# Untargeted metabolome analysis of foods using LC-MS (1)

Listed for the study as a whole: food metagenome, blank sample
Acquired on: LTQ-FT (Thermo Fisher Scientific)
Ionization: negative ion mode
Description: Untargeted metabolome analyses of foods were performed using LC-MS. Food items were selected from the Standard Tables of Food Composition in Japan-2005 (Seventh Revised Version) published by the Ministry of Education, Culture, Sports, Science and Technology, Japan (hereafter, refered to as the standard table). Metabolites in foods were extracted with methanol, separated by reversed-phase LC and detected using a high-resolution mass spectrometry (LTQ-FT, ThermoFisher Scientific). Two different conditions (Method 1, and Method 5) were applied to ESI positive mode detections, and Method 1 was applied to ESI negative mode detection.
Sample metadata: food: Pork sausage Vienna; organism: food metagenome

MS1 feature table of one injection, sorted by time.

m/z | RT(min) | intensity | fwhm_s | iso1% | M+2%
368.281 | 97.10 | 4.0e3 | 11 | 30 | -
325.275 | 97.19 | 8.1e3 | 30 | 20 | -
368.281 | 97.24 | 5.3e3 | 16 | 22 | -
450.299 | 97.37 | 6.2e3 | 30 | - | -
339.236 | 97.37 | 3.8e3 | 66 | - | -
350.270 | 97.46 | 6.8e3 | 13 | 23 | -
549.250 | 97.46 | 4.7e3 | 22 | 39 | -
271.228 | 97.55 | 1.6e4 | 14 | - | -
271.228 | 97.74 | 2.0e4 | 19 | 18 | -
450.299 | 97.91 | 1.1e4 | 67 | 25 | -
530.326 | 98.01 | 3.5e3 | 83 | 29 | -
418.296 | 98.05 | 9.0e3 | 22 | 29 | -
299.259 | 98.05 | 2.9e3 | 34 | - | -
595.289 | 98.05 | 2.7e3 | 163 | - | -
494.124 | 98.34 | 8.2e3 | 14 | - | -
550.141 | 98.34 | 5.5e3 | 25 | - | -
552.138 | 98.34 | 4.2e3 | 25 | - | -
532.131 | 98.34 | 3.7e3 | 11 | - | -
491.134 | 98.34 | 3.6e3 | 37 | - | -
493.131 | 98.34 | 3.5e3 | 22 | - | -
456.150 | 98.34 | 3.5e3 | 39 | - | -
534.128 | 98.34 | 2.7e3 | 11 | - | -
407.266 | 98.38 | 5.2e3 | 198 | 20 | -
519.239 | 98.43 | 7.8e3 | 20 | 31 | -
677.247 | 98.43 | 3.6e3 | 149 | - | -
697.338 | 98.57 | 9.2e3 | 20 | 40 | -
788.441 | 98.57 | 4.7e3 | 36 | - | -
847.429 | 98.62 | 7.2e3 | 22 | 51 | 13
503.244 | 98.62 | 3.4e3 | 25 | 34 | -
301.217 | 98.67 | 3.6e3 | 31 | 25 | -
407.266 | 98.71 | 5.7e3 | 34 | - | -
339.236 | 98.80 | 3.0e3 | 36 | 24 | -
265.148 | 99.27 | 5.3e3 | 25 | - | -
382.296 | 99.45 | 2.6e3 | 25 | - | -
312.255 | 99.55 | 7.8e3 | 25 | 24 | -
494.242 | 99.60 | 3.0e3 | 87 | - | -
407.266 | 99.73 | 9.0e3 | 39 | - | -
723.107 | 99.73 | 5.0e3 | 19 | 42 | 61
749.310 | 99.73 | 2.8e3 | 16 | 42 | 31
713.333 | 99.83 | 2.5e4 | 31 | - | -
325.181 | 99.92 | 5.0e3 | 21 | 26 | -
1150.626 | 99.92 | 4.8e3 | 24 | 67 | 25
1026.697 | 99.96 | 3.2e3 | 28 | 55 | 42
655.552 | 100.00 | 4.2e3 | 17 | - | -
1088.797 | 100.00 | 4.0e3 | 21 | 77 | 30
405.286 | 100.04 | 3.1e3 | 15 | - | -
297.244 | 100.09 | 1.2e4 | 56 | 22 | -
315.254 | 100.09 | 7.8e3 | 61 | - | -
463.274 | 100.09 | 3.0e3 | 20 | - | -
733.528 | 100.09 | 2.8e3 | 22 | - | -
733.548 | 100.09 | 2.7e3 | 20 | 42 | -
410.274 | 100.12 | 2.6e4 | 14 | 23 | -
407.266 | 100.12 | 2.5e4 | 27 | 25 | 9
297.153 | 100.12 | 6.7e3 | 62 | 20 | -
504.271 | 100.12 | 6.6e3 | 27 | 29 | -
732.377 | 100.12 | 6.2e3 | 28 | 41 | 64
707.532 | 100.12 | 5.2e3 | 14 | 45 | -
687.276 | 100.12 | 5.1e3 | 27 | 27 | -
804.506 | 100.12 | 3.0e3 | 27 | - | -
619.271 | 100.12 | 2.7e3 | 85 | - | -
723.528 | 100.12 | 2.7e3 | 17 | 39 | -
265.148 | 100.16 | 2.0e4 | 32 | 15 | -
709.539 | 100.16 | 7.8e3 | 12 | 50 | -
741.529 | 100.16 | 5.6e3 | 9 | 36 | -
711.318 | 100.16 | 3.7e3 | 17 | 41 | -
755.509 | 100.16 | 3.5e3 | 14 | - | -
661.544 | 100.16 | 3.0e3 | 19 | - | -
723.516 | 100.16 | 2.9e3 | 9 | - | -
367.247 | 100.16 | 2.8e3 | 17 | - | -
384.255 | 100.20 | 1.7e4 | 14 | 25 | -
509.291 | 100.20 | 1.5e4 | 17 | 38 | -
397.255 | 100.20 | 1.1e4 | 9 | - | -
873.574 | 100.20 | 3.5e3 | 31 | - | -
762.509 | 100.20 | 3.2e3 | 24 | 46 | -
690.537 | 100.20 | 2.9e3 | 12 | - | -
613.812 | 100.20 | 2.8e3 | 14 | - | -
683.323 | 100.24 | 2.9e3 | 10 | 65 | -
798.569 | 100.28 | 5.3e3 | 46 | 60 | -
812.547 | 100.32 | 3.2e3 | 53 | - | -
493.130 | 100.32 | 3.2e3 | 27 | - | -
497.344 | 100.32 | 3.0e3 | 71 | - | -
679.501 | 100.37 | 3.2e3 | 17 | - | -
580.318 | 100.37 | 2.9e3 | 39 | - | -
412.237 | 100.37 | 2.8e3 | 55 | - | -
591.427 | 100.37 | 2.6e3 | 22 | - | -
494.242 | 100.41 | 5.8e3 | 27 | 28 | -
413.231 | 100.41 | 4.2e3 | 60 | - | -
437.327 | 100.41 | 3.5e3 | 15 | - | -
454.274 | 100.41 | 3.2e3 | 36 | - | -
444.227 | 100.41 | 3.0e3 | 17 | - | -
477.211 | 100.41 | 2.6e3 | 56 | - | -
830.559 | 100.45 | 3.4e3 | 51 | 56 | -
446.242 | 100.45 | 2.7e3 | 10 | - | -
677.248 | 100.49 | 3.5e3 | 36 | - | -
411.323 | 100.49 | 3.1e3 | 14 | - | -
749.310 | 100.53 | 2.3e4 | 19 | 44 | 35
492.127 | 100.53 | 1.6e4 | 53 | - | -
429.245 | 100.53 | 1.6e4 | 73 | - | -
746.543 | 100.53 | 7.5e3 | 12 | 33 | -
323.259 | 100.53 | 6.7e3 | 9 | - | -
844.556 | 100.53 | 6.6e3 | 67 | - | -
475.214 | 100.53 | 6.0e3 | 71 | - | -
715.340 | 100.53 | 5.1e3 | 24 | - | -
714.536 | 100.53 | 2.9e3 | 12 | - | -
700.555 | 100.53 | 2.8e3 | 12 | - | -
396.229 | 100.53 | 2.7e3 | 12 | - | -
357.171 | 100.57 | 3.1e4 | 19 | 19 | -
507.276 | 100.57 | 1.7e4 | 14 | 32 | -
599.329 | 100.57 | 9.4e3 | 14 | 30 | 30
339.236 | 100.57 | 6.3e3 | 67 | 18 | -
1150.627 | 100.57 | 5.5e3 | 19 | 62 | -
494.124 | 100.57 | 5.2e3 | 43 | 21 | -
690.565 | 100.57 | 2.7e3 | 22 | - | -
440.317 | 100.57 | 2.7e3 | 12 | - | -
552.455 | 100.57 | 2.6e3 | 22 | - | -
397.255 | 100.60 | 2.1e4 | 27 | 22 | 31
411.234 | 100.60 | 1.1e4 | 71 | - | -
603.354 | 100.60 | 6.7e3 | 14 | 29 | -
461.235 | 100.60 | 6.3e3 | 73 | 22 | -
425.213 | 100.60 | 3.9e3 | 73 | - | -
340.286 | 100.60 | 3.8e3 | 12 | - | -
444.227 | 100.60 | 3.4e3 | 19 | - | -
407.266 | 100.65 | 1.9e4 | 34 | - | -
490.130 | 100.65 | 1.5e4 | 50 | 19 | -
488.315 | 100.65 | 9.6e3 | 72 | 30 | -
444.246 | 100.65 | 8.9e3 | 60 | 15 | 15
473.291 | 100.65 | 7.3e3 | 12 | 34 | -
517.261 | 100.65 | 5.3e3 | 73 | - | -
327.233 | 100.65 | 5.2e3 | 14 | - | -
691.398 | 100.65 | 5.1e3 | 12 | - | -
285.244 | 100.65 | 4.0e3 | 29 | - | -
503.209 | 100.65 | 3.4e3 | 36 | - | -
655.422 | 100.65 | 3.4e3 | 10 | - | -
407.284 | 100.65 | 3.2e3 | 34 | - | -
613.846 | 100.65 | 3.0e3 | 22 | - | -
573.324 | 100.69 | 1.7e4 | 71 | 8 | 35
445.221 | 100.69 | 5.0e3 | 73 | - | -
501.284 | 100.69 | 4.2e3 | 58 | - | -
400.286 | 100.69 | 3.5e3 | 12 | - | -
430.248 | 100.69 | 3.2e3 | 51 | - | -
521.220 | 100.72 | 5.9e3 | 58 | - | -
431.242 | 100.72 | 5.7e3 | 68 | - | -
457.203 | 100.72 | 4.4e3 | 48 | - | -
633.291 | 100.72 | 2.8e3 | 31 | - | -
411.323 | 100.76 | 1.3e4 | 15 | 24 | -
443.224 | 100.76 | 1.3e4 | 73 | - | -
493.296 | 100.81 | 5.9e3 | 10 | - | -
579.297 | 100.81 | 4.5e3 | 17 | - | -
463.231 | 100.81 | 2.8e3 | 48 | - | -
412.307 | 100.85 | 1.7e4 | 14 | 34 | -
495.346 | 100.85 | 6.9e3 | 73 | - | -
378.302 | 100.85 | 6.1e3 | 12 | - | -
471.274 | 100.85 | 3.9e3 | 76 | - | -
1089.244 | 100.85 | 2.8e3 | 51 | - | -
352.286 | 100.93 | 5.5e3 | 17 | - | -
441.263 | 100.93 | 3.2e3 | 73 | - | -
473.253 | 100.93 | 3.1e3 | 66 | - | -
326.270 | 100.97 | 2.4e4 | 14 | 17 | -
450.302 | 100.97 | 6.5e3 | 12 | 39 | -
574.328 | 100.97 | 3.4e3 | 71 | - | -
315.254 | 101.01 | 1.5e4 | 29 | - | -
709.540 | 101.01 | 8.3e3 | 19 | 39 | 34
682.362 | 101.01 | 7.2e3 | 17 | 35 | 47
707.533 | 101.01 | 5.3e3 | 17 | 45 | -
804.505 | 101.01 | 4.2e3 | 19 | 46 | -
447.297 | 101.01 | 4.2e3 | 22 | - | -
377.234 | 101.01 | 3.9e3 | 12 | - | -
285.244 | 101.01 | 3.7e3 | 12 | - | -
733.548 | 101.01 | 3.4e3 | 19 | - | -
520.338 | 101.01 | 3.2e3 | 55 | - | -
845.559 | 101.01 | 3.1e3 | 70 | - | -
755.508 | 101.01 | 3.0e3 | 17 | - | -
673.508 | 101.01 | 3.0e3 | 15 | - | -
661.544 | 101.01 | 2.9e3 | 14 | - | -
327.291 | 101.05 | 1.7e4 | 12 | 30 | -
439.284 | 101.05 | 4.6e3 | 71 | 34 | 43
659.529 | 101.05 | 3.6e3 | 20 | - | -
383.242 | 101.05 | 2.6e3 | 14 | - | -
794.478 | 101.05 | 2.6e3 | 132 | - | -
1020.661 | 101.09 | 1.0e4 | 15 | 70 | -
705.517 | 101.09 | 5.5e3 | 14 | 38 | -
485.253 | 101.09 | 4.7e3 | 58 | - | -
594.963 | 101.13 | 1.3e4 | 59 | 12 | -
1069.498 | 101.17 | 1.4e4 | 18 | 65 | 28
416.317 | 101.17 | 5.8e3 | 15 | 31 | -
847.430 | 101.17 | 5.2e3 | 10 | 62 | -
559.379 | 101.21 | 8.6e3 | 18 | 40 | -
621.236 | 101.21 | 4.7e3 | 13 | - | -
677.550 | 101.25 | 1.5e4 | 68 | 38 | 42
598.498 | 101.25 | 1.0e4 | 22 | 35 | 38
366.302 | 101.25 | 4.8e3 | 27 | - | -
1091.243 | 101.25 | 2.7e3 | 58 | - | -
530.967 | 101.30 | 2.2e4 | 55 | - | -
476.317 | 101.30 | 7.7e3 | 15 | 36 | -
755.528 | 101.30 | 2.6e3 | 20 | - | -
741.530 | 101.34 | 5.1e3 | 10 | - | -
509.291 | 101.34 | 4.2e3 | 17 | 45 | -
690.551 | 101.34 | 3.1e3 | 42 | - | -
1039.488 | 101.38 | 2.8e3 | 32 | - | -
357.171 | 101.38 | 2.7e3 | 43 | - | -
579.297 | 101.42 | 2.9e4 | 11 | 34 | -
865.454 | 101.42 | 2.6e4 | 16 | 44 | 16
758.393 | 101.42 | 5.5e3 | 18 | 35 | 63
818.555 | 101.42 | 3.9e3 | 23 | - | -
468.234 | 101.42 | 3.1e3 | 14 | - | -
327.291 | 101.46 | 1.2e4 | 14 | 22 | -
407.284 | 101.46 | 9.9e3 | 23 | 18 | -
405.286 | 101.46 | 9.1e3 | 22 | - | -
1122.376 | 101.46 | 7.6e3 | 152 | - | -
1125.886 | 101.46 | 6.5e3 | 96 | - | -
655.516 | 101.46 | 5.2e3 | 20 | - | -
453.264 | 101.46 | 3.7e3 | 11 | - | -
313.239 | 101.46 | 3.4e3 | 42 | - | -
715.500 | 101.46 | 3.2e3 | 32 | - | -
389.273 | 101.46 | 3.0e3 | 22 | - | -
340.240 | 101.46 | 2.9e3 | 27 | - | -
285.029 | 101.46 | 2.9e3 | 18 | - | -
541.334 | 101.46 | 2.6e3 | 25 | - | -
531.971 | 101.46 | 2.6e3 | 54 | - | -
733.547 | 101.50 | 2.1e4 | 20 | 44 | -
655.552 | 101.50 | 1.7e4 | 18 | 42 | -
711.506 | 101.50 | 1.6e4 | 16 | 42 | -
701.558 | 101.50 | 1.6e4 | 20 | 45 | -
733.529 | 101.50 | 1.1e4 | 18 | 43 | -
1120.628 | 101.50 | 9.9e3 | 96 | - | -
1124.128 | 101.50 | 8.9e3 | 138 | - | -
719.568 | 101.50 | 8.8e3 | 20 | 66 | -
505.375 | 101.50 | 6.4e3 | 22 | - | -
751.558 | 101.50 | 6.1e3 | 20 | - | -
779.535 | 101.50 | 6.1e3 | 20 | - | -
325.257 | 101.50 | 5.8e3 | 23 | - | -
490.167 | 101.50 | 5.7e3 | 20 | - | -
747.511 | 101.50 | 5.4e3 | 18 | 27 | -
701.521 | 101.50 | 5.1e3 | 22 | 55 | -
1062.743 | 101.50 | 4.9e3 | 23 | - | -
389.255 | 101.50 | 4.8e3 | 20 | - | -
466.308 | 101.50 | 4.6e3 | 16 | - | -
467.250 | 101.50 | 4.4e3 | 20 | - | -
751.779 | 101.50 | 4.2e3 | 47 | - | -
560.763 | 101.50 | 4.2e3 | 115 | - | -
561.638 | 101.50 | 4.1e3 | 45 | - | -
613.815 | 101.50 | 4.0e3 | 11 | - | -
1129.420 | 101.50 | 3.9e3 | 93 | - | -
779.516 | 101.50 | 3.7e3 | 20 | - | -
834.574 | 101.50 | 3.7e3 | 11 | - | -
504.271 | 101.50 | 3.3e3 | 28 | - | -
1118.887 | 101.50 | 3.2e3 | 89 | - | -
679.498 | 101.50 | 3.1e3 | 23 | - | -
516.235 | 101.50 | 3.1e3 | 37 | - | -
683.510 | 101.50 | 2.8e3 | 18 | - | -
609.539 | 101.50 | 2.7e3 | 9 | - | -
716.540 | 101.50 | 2.6e3 | 18 | - | -
467.232 | 101.53 | 1.3e4 | 25 | 21 | 15
608.526 | 101.53 | 1.2e4 | 40 | 55 | -
747.527 | 101.53 | 1.0e4 | 23 | 59 | -
765.556 | 101.53 | 9.5e3 | 18 | 42 | -
442.333 | 101.53 | 9.2e3 | 16 | - | -
665.518 | 101.53 | 9.1e3 | 16 | 31 | -
687.542 | 101.53 | 9.0e3 | 18 | 34 | -
565.342 | 101.53 | 8.1e3 | 25 | - | -
447.297 | 101.53 | 7.8e3 | 22 | - | -
1354.019 | 101.53 | 5.4e3 | 30 | - | -
765.520 | 101.53 | 5.1e3 | 20 | 43 | -
841.134 | 101.53 | 5.1e3 | 90 | - | -
562.516 | 101.53 | 5.1e3 | 27 | - | -
633.529 | 101.53 | 4.5e3 | 16 | - | -
669.496 | 101.53 | 4.5e3 | 18 | - | -
480.494 | 101.53 | 4.5e3 | 50 | - | -
387.276 | 101.53 | 4.4e3 | 20 | - | -
519.590 | 101.53 | 4.1e3 | 114 | 57 | -
766.542 | 101.53 | 3.8e3 | 20 | - | -
779.499 | 101.53 | 3.7e3 | 23 | - | -
449.313 | 101.53 | 3.5e3 | 15 | - | -
552.436 | 101.53 | 3.4e3 | 42 | - | -
1110.856 | 101.53 | 3.4e3 | 15 | - | -
780.521 | 101.53 | 3.2e3 | 13 | - | -
957.835 | 101.53 | 3.2e3 | 27 | - | -
607.474 | 101.53 | 3.2e3 | 15 | - | -
299.223 | 101.53 | 3.1e3 | 18 | - | -
520.216 | 101.53 | 3.1e3 | 82 | - | -
394.601 | 101.53 | 3.1e3 | 37 | - | -
421.245 | 101.53 | 3.1e3 | 25 | - | -
559.889 | 101.53 | 2.8e3 | 42 | - | -
449.944 | 101.53 | 2.8e3 | 109 | - | -
448.542 | 101.53 | 2.7e3 | 40 | - | -
719.532 | 101.53 | 2.7e3 | 18 | - | -
815.402 | 101.56 | 2.2e4 | 13 | 57 | -
519.337 | 101.56 | 2.0e4 | 25 | - | -
463.274 | 101.56 | 1.1e4 | 20 | - | -
540.331 | 101.56 | 7.8e3 | 42 | - | -
590.347 | 101.56 | 6.5e3 | 32 | 38 | -
709.398 | 101.56 | 6.0e3 | 25 | - | -
403.252 | 101.56 | 5.5e3 | 23 | - | -
674.488 | 101.56 | 5.3e3 | 47 | - | -
613.802 | 101.56 | 5.0e3 | 18 | - | -
977.805 | 101.56 | 4.9e3 | 13 | - | -
1343.904 | 101.56 | 4.8e3 | 27 | - | -
701.539 | 101.56 | 4.3e3 | 25 | 41 | -
840.152 | 101.56 | 3.9e3 | 45 | - | -
394.589 | 101.56 | 3.7e3 | 15 | - | -
517.348 | 101.56 | 3.4e3 | 37 | - | -
295.228 | 101.56 | 3.3e3 | 22 | - | -
494.289 | 101.56 | 2.8e3 | 11 | - | -
481.230 | 101.56 | 2.8e3 | 30 | - | -
451.072 | 101.56 | 2.7e3 | 32 | - | -
339.236 | 101.60 | 1.1e4 | 40 | - | -
357.247 | 101.60 | 6.8e3 | 88 | - | -
669.532 | 101.60 | 6.0e3 | 20 | - | -
583.353 | 101.60 | 5.9e3 | 22 | - | -
1026.856 | 101.60 | 5.1e3 | 11 | - | -
483.075 | 101.60 | 5.1e3 | 45 | - | -
966.132 | 101.60 | 4.8e3 | 105 | - | -
714.571 | 101.60 | 4.2e3 | 11 | - | -
564.723 | 101.60 | 4.0e3 | 87 | - | -
371.226 | 101.60 | 3.7e3 | 32 | - | -
420.273 | 101.60 | 3.5e3 | 11 | - | -
780.537 | 101.60 | 2.8e3 | 20 | - | -
459.370 | 101.60 | 2.8e3 | 15 | - | -
325.184 | 101.60 | 2.6e3 | 82 | - | -
643.320 | 101.60 | 2.6e3 | 22 | - | -
760.558 | 101.64 | 9.8e3 | 13 | 46 | -
439.343 | 101.64 | 7.2e3 | 20 | - | -
715.537 | 101.64 | 6.2e3 | 20 | - | -
727.348 | 101.64 | 6.0e3 | 13 | - | -
765.537 | 101.64 | 5.6e3 | 22 | - | -
271.228 | 101.64 | 3.5e3 | 30 | - | -
750.994 | 101.64 | 3.4e3 | 37 | - | -
421.263 | 101.64 | 3.3e3 | 15 | - | -
448.263 | 101.64 | 3.3e3 | 23 | - | -
1021.815 | 101.64 | 2.9e3 | 22 | - | -
1003.804 | 101.64 | 2.9e3 | 20 | - | -
285.029 | 101.64 | 2.8e3 | 9 | - | -
424.940 | 101.64 | 2.8e3 | 18 | - | -
444.244 | 101.64 | 2.6e3 | 18 | - | -
358.242 | 101.68 | 2.4e4 | 14 | 27 | -
989.825 | 101.68 | 6.3e3 | 18 | 72 | -
585.394 | 101.68 | 5.0e3 | 14 | - | -
708.534 | 101.68 | 3.9e3 | 25 | - | -
766.513 | 101.68 | 3.5e3 | 9 | - | -
804.506 | 101.68 | 3.4e3 | 25 | 71 | -
523.328 | 101.68 | 3.3e3 | 13 | - | -
394.593 | 101.68 | 2.9e3 | 18 | - | -
958.839 | 101.68 | 2.6e3 | 28 | - | -
564.280 | 101.68 | 2.6e3 | 92 | - | -
723.527 | 101.72 | 2.7e4 | 24 | 30 | -
691.519 | 101.72 | 5.6e3 | 24 | - | -
708.378 | 101.72 | 5.3e3 | 23 | - | -
585.358 | 101.72 | 4.6e3 | 19 | - | -
710.375 | 101.72 | 4.6e3 | 16 | 60 | -
675.524 | 101.72 | 3.9e3 | 24 | - | -
678.544 | 101.72 | 2.7e3 | 22 | - | -
491.281 | 101.75 | 1.5e4 | 14 | 29 | -
383.242 | 101.75 | 5.6e3 | 32 | - | -
539.353 | 101.75 | 4.6e3 | 17 | - | -
575.329 | 101.80 | 1.9e4 | 10 | 32 | 31
253.254 | 101.84 | 2.8e4 | 12 | - | -
709.540 | 101.84 | 1.0e4 | 32 | 33 | 34
598.498 | 101.84 | 6.8e3 | 25 | - | -
471.274 | 101.84 | 5.0e3 | 29 | - | -
741.530 | 101.84 | 4.8e3 | 29 | 46 | -
413.231 | 101.84 | 3.6e3 | 25 | - | -
755.508 | 101.84 | 3.5e3 | 25 | - | -
727.312 | 101.88 | 8.1e3 | 15 | 47 | -
797.127 | 101.88 | 6.8e3 | 17 | 66 | 73
316.257 | 101.88 | 6.5e3 | 12 | - | -
765.519 | 101.92 | 4.7e3 | 12 | - | -
375.255 | 101.92 | 4.4e3 | 15 | - | -
690.544 | 101.92 | 4.4e3 | 24 | - | -
516.183 | 101.92 | 3.5e3 | 12 | - | -
779.499 | 101.92 | 3.5e3 | 10 | - | -
425.240 | 101.96 | 6.7e3 | 75 | - | -
549.344 | 101.96 | 6.1e3 | 17 | - | -
329.249 | 101.96 | 3.4e3 | 15 | - | -
734.552 | 101.96 | 3.1e3 | 12 | - | -
327.291 | 101.96 | 3.1e3 | 15 | - | -
416.317 | 101.96 | 2.9e3 | 12 | - | -
1090.246 | 102.00 | 5.6e3 | 32 | 95 | 75
519.258 | 102.00 | 3.6e3 | 22 | - | -
784.449 | 102.04 | 1.7e4 | 29 | 52 | 67
429.245 | 102.04 | 1.1e4 | 27 | - | -
431.242 | 102.04 | 5.2e3 | 10 | - | -
503.209 | 102.04 | 3.9e3 | 25 | - | -
441.263 | 102.04 | 3.7e3 | 27 | - | -
461.234 | 102.04 | 3.3e3 | 27 | - | -
574.323 | 102.04 | 3.1e3 | 27 | - | -
677.550 | 102.08 | 2.5e4 | 15 | 38 | 36
573.324 | 102.08 | 2.1e4 | 29 | 20 | 40
397.255 | 102.08 | 1.8e4 | 29 | 20 | 35
495.346 | 102.08 | 1.0e4 | 32 | 29 | 34
411.234 | 102.08 | 9.1e3 | 27 | 23 | -
517.261 | 102.08 | 6.2e3 | 32 | - | -
501.285 | 102.08 | 4.8e3 | 32 | - | -
1089.244 | 102.08 | 4.8e3 | 32 | - | -
475.214 | 102.08 | 4.3e3 | 12 | - | -
633.290 | 102.08 | 4.1e3 | 12 | - | -
755.528 | 102.08 | 4.0e3 | 17 | - | -
445.221 | 102.08 | 3.2e3 | 27 | - | -
370.296 | 102.12 | 1.6e4 | 10 | 27 | -
439.284 | 102.12 | 5.3e3 | 41 | - | -
384.258 | 102.17 | 1.6e4 | 10 | 20 | -
